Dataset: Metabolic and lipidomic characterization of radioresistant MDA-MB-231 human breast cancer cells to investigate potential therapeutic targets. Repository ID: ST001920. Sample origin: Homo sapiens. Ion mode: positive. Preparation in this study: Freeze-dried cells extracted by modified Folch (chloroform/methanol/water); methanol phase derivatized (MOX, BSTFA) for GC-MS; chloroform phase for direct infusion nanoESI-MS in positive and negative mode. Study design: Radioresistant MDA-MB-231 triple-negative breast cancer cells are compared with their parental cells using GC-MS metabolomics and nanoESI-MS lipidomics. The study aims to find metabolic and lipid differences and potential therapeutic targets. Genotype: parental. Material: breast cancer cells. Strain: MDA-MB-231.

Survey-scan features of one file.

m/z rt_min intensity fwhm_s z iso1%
631.4 1.41 1.7e4 1 - -
763.3 1.41 1.7e4 9 - -
706.8 1.41 1.6e4 1 - -
719.4 1.41 1.6e4 4 - -
592.7 1.41 3.0e4 6 - -
766.4 1.41 2.4e4 7 - -
627.4 1.41 2.3e4 4 - -
895.8 1.41 2.3e4 4 - -
642.8 1.41 1.7e4 3 1 60
1169.6 1.41 1.6e4 3 - -
782.6 1.42 2.8e4 4 1 75
578.7 1.42 3.3e4 9 - -
759.5 1.42 2.9e4 3 - -
832.9 1.42 2.7e4 2 - -
748.4 1.42 2.4e4 12 - -
703.5 1.42 2.2e4 9 - -
799.6 1.42 2.1e4 8 - -
615.0 1.42 2.1e4 5 - -
686.7 1.42 2.0e4 3 - -
1038.1 1.42 1.6e4 6 - -
585.3 1.42 2.6e4 8 - -
718.9 1.42 1.8e4 2 - -
609.4 1.42 3.5e4 6 - -
805.4 1.42 2.7e4 8 - -
687.1 1.42 2.0e4 13 - -
617.1 1.42 2.0e4 4 - -
564.9 1.42 1.8e4 13 - -
840.6 1.42 1.8e4 3 - -
685.2 1.42 1.8e4 2 - -
707.4 1.42 1.6e4 4 - -
772.7 1.42 1.6e4 2 - -
759.3 1.42 2.9e4 16 - -
1070.4 1.42 2.1e4 1 - -
777.4 1.42 1.8e4 7 - -
826.1 1.42 1.7e4 6 - -
622.7 1.42 1.7e4 10 - -
641.4 1.42 1.7e4 6 - -
791.6 1.42 1.7e4 2 - -
824.0 1.42 1.6e4 1 - -
639.3 1.42 1.6e4 8 - -
817.8 1.43 2.4e4 1 - -
613.0 1.43 2.3e4 6 - -
831.1 1.43 2.0e4 5 - -
592.8 1.43 2.8e4 4 - -
944.1 1.43 2.0e4 6 - -
522.9 1.43 1.9e4 12 - -
1014.2 1.43 2.4e4 8 - -
783.7 1.43 2.2e4 12 - -
684.4 1.43 1.9e4 1 - -
676.2 1.43 1.9e4 6 - -
797.6 1.43 1.8e4 4 - -
600.3 1.43 1.6e4 5 - -
627.0 1.43 2.4e4 7 - -
774.5 1.43 2.2e4 6 - -
564.2 1.43 2.0e4 6 - -
774.7 1.44 2.4e4 14 - -
810.5 1.44 2.4e4 5 - -
684.2 1.44 2.3e4 4 - -
798.3 1.44 1.9e4 6 - -
778.0 1.44 1.8e4 2 - -
824.4 1.44 1.8e4 8 - -
562.8 1.44 3.5e4 2 - -
721.4 1.44 2.6e4 3 - -
532.3 1.44 2.2e4 9 - -
796.5 1.44 2.0e4 14 - -
576.1 1.44 2.0e4 8 - -
719.4 1.44 1.8e4 6 - -
1088.2 1.44 1.7e4 2 - -
625.0 1.44 2.4e4 8 1 58
591.8 1.44 2.1e4 3 - -
748.6 1.44 1.9e4 6 - -
624.9 1.44 1.9e4 4 - -
624.1 1.44 1.8e4 7 - -
677.1 1.44 1.6e4 4 - -
816.6 1.44 2.6e4 5 - -
796.8 1.44 2.3e4 7 - -
795.7 1.44 2.0e4 3 - -
1043.9 1.44 1.9e4 8 - -
811.8 1.44 1.8e4 3 - -
770.6 1.44 1.7e4 5 - -
894.7 1.44 1.6e4 2 - -
832.7 1.44 2.4e4 7 - -
776.4 1.44 2.3e4 4 - -
790.7 1.44 2.3e4 5 - -
706.6 1.44 2.2e4 2 - -
627.4 1.44 2.1e4 5 - -
1059.7 1.44 1.9e4 1 - -
1055.3 1.44 1.8e4 1 - -
754.5 1.44 1.7e4 4 - -
784.6 1.45 3.5e4 16 - -
593.3 1.45 2.7e4 4 - -
585.3 1.45 2.2e4 5 - -
780.6 1.45 2.0e4 7 - -
616.5 1.45 1.8e4 8 - -
984.9 1.45 1.8e4 5 - -
591.3 1.45 1.6e4 12 - -
595.4 1.45 3.3e4 4 1 44
704.6 1.45 1.8e4 4 - -
508.9 1.45 1.8e4 1 - -
817.0 1.45 3.0e4 12 - -
